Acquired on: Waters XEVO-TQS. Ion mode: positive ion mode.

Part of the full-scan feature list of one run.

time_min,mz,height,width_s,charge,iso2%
18.06,119.789,2.0e7,28,-,-
18.06,120.365,1.7e7,23,-,-
18.06,80.850,1.5e7,91,-,-
18.06,80.658,1.4e7,77,-,-
18.06,80.722,1.4e7,35,-,-
18.06,120.429,1.2e7,19,-,-
18.06,119.597,1.2e7,18,-,-
18.06,80.530,1.1e7,17,-,-
18.06,101.665,7.5e6,13,-,-
18.06,325.473,6.3e6,6,-,-
18.08,101.985,1.2e7,15,-,-
18.08,102.369,1.0e7,17,-,-
18.08,428.753,8.8e6,17,-,-
18.10,164.553,2.0e7,55,-,-
18.10,339.432,1.1e7,26,-,-
18.10,426.896,1.0e7,38,-,-
18.10,338.664,9.4e6,18,-,-
18.10,324.961,7.0e6,12,-,-
18.10,325.537,6.0e6,9,-,-
18.11,81.042,1.7e7,20,-,-
18.11,339.368,1.4e7,36,-,-
18.11,80.594,1.3e7,34,-,-
18.11,427.472,9.8e6,40,-,-
18.11,80.466,8.5e6,12,-,-
18.11,325.345,8.5e6,26,-,-
18.13,429.777,6.9e6,10,-,-
18.15,397.187,1.2e7,48,-,-
18.15,165.129,1.0e7,28,-,-
18.15,396.675,7.4e6,16,-,-
18.15,355.056,6.3e6,9,-,-
18.16,339.112,1.5e7,42,-,-
18.16,449.561,1.3e7,25,-,-
18.16,339.496,9.4e6,28,-,-
18.16,753.351,8.4e6,14,-,-
18.16,357.425,6.8e6,12,-,-
18.18,448.857,1.6e7,23,-,-
18.18,449.497,1.5e7,25,-,-
18.18,338.920,1.4e7,41,-,-
18.18,357.233,1.1e7,30,-,-
18.18,753.416,1.0e7,12,-,-
18.18,384.893,1.0e7,44,-,-
18.18,465.120,9.5e6,25,-,-
18.18,426.768,9.1e6,37,-,-
18.18,244.600,8.9e6,10,-,-
18.18,413.386,8.6e6,5,-,-
18.18,753.159,7.6e6,7,-,-
18.20,449.305,1.9e7,26,-,-
18.20,449.433,1.5e7,26,-,-
18.20,338.984,1.4e7,44,-,-
18.20,298.772,1.2e7,16,-,-
18.20,62.982,1.1e7,23,-,-
18.20,244.535,8.6e6,10,-,-
18.21,448.985,2.0e7,21,-,-
18.21,449.113,1.9e7,23,-,-
18.21,448.921,1.8e7,24,-,-
18.21,134.838,1.6e7,17,-,-
18.21,396.931,1.3e7,33,-,-
18.21,245.048,1.3e7,15,-,-
18.21,449.626,1.2e7,24,-,-
18.21,240.950,1.1e7,17,-,-
18.21,244.856,1.1e7,16,-,-
18.21,396.803,1.1e7,41,-,-
18.21,284.749,1.1e7,13,-,-
18.21,396.867,1.1e7,38,-,-
18.21,245.176,1.1e7,17,-,-
18.21,284.685,1.0e7,13,-,-
18.21,408.840,9.8e6,20,-,-
18.21,285.197,9.7e6,19,-,-
18.21,397.443,9.7e6,22,-,-
18.21,465.056,9.7e6,21,-,-
18.21,385.021,9.5e6,60,-,-
18.21,753.480,8.8e6,25,-,-
18.21,385.213,8.8e6,58,-,-
18.21,247.033,8.2e6,13,-,-
18.21,301.013,8.2e6,34,-,-
18.21,301.141,8.1e6,35,-,-
18.21,301.269,8.0e6,30,-,-
18.21,465.248,8.0e6,22,-,-
18.21,467.041,7.1e6,10,-,-
18.23,268.420,2.1e7,14,-,-
18.23,254.525,2.1e7,13,-,-
18.23,254.461,1.8e7,12,-,-
18.23,515.188,1.8e7,13,-,-
18.23,449.369,1.8e7,25,-,-
18.23,501.038,1.7e7,11,-,-
18.23,500.846,1.7e7,11,-,-
18.23,134.710,1.6e7,17,-,-
18.23,500.910,1.6e7,12,-,-
18.23,419.084,1.5e7,13,-,-
18.23,419.021,1.4e7,12,-,-
18.23,500.654,1.4e7,10,-,-
18.23,245.112,1.3e7,16,-,-
18.23,501.295,1.3e7,10,-,-
18.23,269.573,1.3e7,12,-,-
18.23,397.251,1.2e7,48,-,-
18.23,244.984,1.2e7,14,-,-
18.23,501.359,1.2e7,8,-,-
18.23,500.590,1.2e7,12,-,-
18.23,409.160,1.1e7,20,-,-
18.23,298.964,1.1e7,16,-,-
18.23,392.769,1.1e7,26,-,-
18.23,679.023,1.1e7,14,-,-
18.23,244.920,1.1e7,15,-,-
18.23,134.518,1.1e7,16,-,-
18.23,397.379,1.1e7,34,-,-
18.23,397.059,1.1e7,35,-,-
18.23,241.078,1.0e7,13,-,-
18.23,284.941,1.0e7,14,-,-
18.23,449.690,1.0e7,24,-,-
18.23,501.423,1.0e7,9,-,-
18.23,408.904,1.0e7,13,-,-
18.23,357.169,1.0e7,23,-,-
18.23,405.062,1.0e7,12,-,-
18.23,241.142,9.8e6,12,-,-
18.23,396.739,9.8e6,28,-,-
18.23,284.621,9.7e6,10,-,-
18.23,240.565,9.6e6,13,-,-
18.23,408.776,9.4e6,9,-,-
18.23,301.077,9.4e6,8,-,-
18.23,404.806,9.0e6,14,-,-
18.23,503.023,8.8e6,11,-,-
18.23,753.287,8.0e6,16,-,-
18.23,409.096,7.9e6,32,-,-
18.23,240.501,7.8e6,13,-,-
18.23,503.151,7.6e6,17,-,-
18.23,408.712,7.6e6,34,-,-
18.23,466.977,7.1e6,10,-,-
18.25,255.229,2.3e7,14,-,-
18.25,134.967,2.2e7,15,-,-
18.25,514.804,2.0e7,12,-,-
18.25,515.060,2.0e7,11,-,-
18.25,514.740,2.0e7,10,-,-
18.25,531.002,2.0e7,26,-,-
18.25,530.938,1.9e7,26,-,-
18.25,134.902,1.8e7,16,-,-
18.25,515.252,1.8e7,11,-,-
18.25,530.810,1.8e7,24,-,-
18.25,418.956,1.6e7,10,-,-
18.25,500.974,1.6e7,11,-,-
18.25,419.213,1.6e7,10,-,-
18.25,187.415,1.6e7,12,-,-
18.25,501.102,1.6e7,11,-,-
18.25,419.149,1.5e7,13,-,-
18.25,487.081,1.5e7,14,-,-
18.25,514.612,1.5e7,13,-,-
18.25,501.230,1.5e7,9,-,-
18.25,500.718,1.5e7,10,-,-
18.25,351.150,1.5e7,17,-,-
18.25,299.092,1.5e7,12,-,-
18.25,487.017,1.5e7,15,-,-
18.25,255.357,1.4e7,14,-,-
18.25,501.166,1.4e7,11,-,-
18.25,227.118,1.4e7,17,-,-
18.25,351.022,1.4e7,12,-,-
18.25,350.894,1.4e7,15,-,-
18.25,433.427,1.3e7,10,-,-
18.25,299.156,1.3e7,17,-,-
18.25,500.782,1.3e7,11,-,-
18.25,226.606,1.3e7,14,-,-
18.25,135.287,1.3e7,17,-,-
18.25,419.277,1.3e7,12,-,-
18.25,486.953,1.3e7,20,-,-
18.25,486.889,1.2e7,22,-,-
18.25,284.813,1.2e7,16,-,-
18.25,486.761,1.2e7,18,-,-
18.25,486.697,1.2e7,11,-,-
18.25,62.790,1.1e7,21,-,-
18.25,357.297,1.1e7,18,-,-
18.25,285.133,1.1e7,19,-,-
18.25,240.885,1.1e7,15,-,-
18.25,487.337,1.1e7,24,-,-
18.25,419.341,1.1e7,8,-,-
18.25,500.526,1.1e7,10,-,-
18.25,285.005,1.1e7,19,-,-
18.25,486.825,1.1e7,17,-,-
18.25,269.765,1.1e7,7,-,-
18.25,187.479,1.0e7,10,-,-
18.25,244.664,1.0e7,14,-,-
18.25,396.995,1.0e7,37,-,-
18.25,391.232,1.0e7,16,-,-
18.25,270.085,1.0e7,7,-,-
18.25,350.638,1.0e7,9,-,-
18.25,284.557,9.9e6,14,-,-
18.25,244.792,9.8e6,15,-,-
18.25,391.168,9.7e6,17,-,-
18.25,356.848,9.5e6,22,-,-
18.25,384.957,9.5e6,57,-,-
18.25,390.976,9.5e6,13,-,-
18.25,285.325,9.4e6,15,-,-
18.25,285.261,9.3e6,16,-,-
18.25,62.597,9.3e6,24,-,-
18.25,426.832,9.2e6,39,-,-
18.25,270.021,9.1e6,8,-,-
18.25,229.167,9.0e6,17,-,-
18.25,301.205,9.0e6,36,-,-
18.25,357.361,8.9e6,37,-,-
18.25,255.421,8.8e6,9,-,-
18.25,409.288,8.7e6,16,-,-
18.25,354.992,8.4e6,25,-,-
18.25,245.240,8.4e6,13,-,-
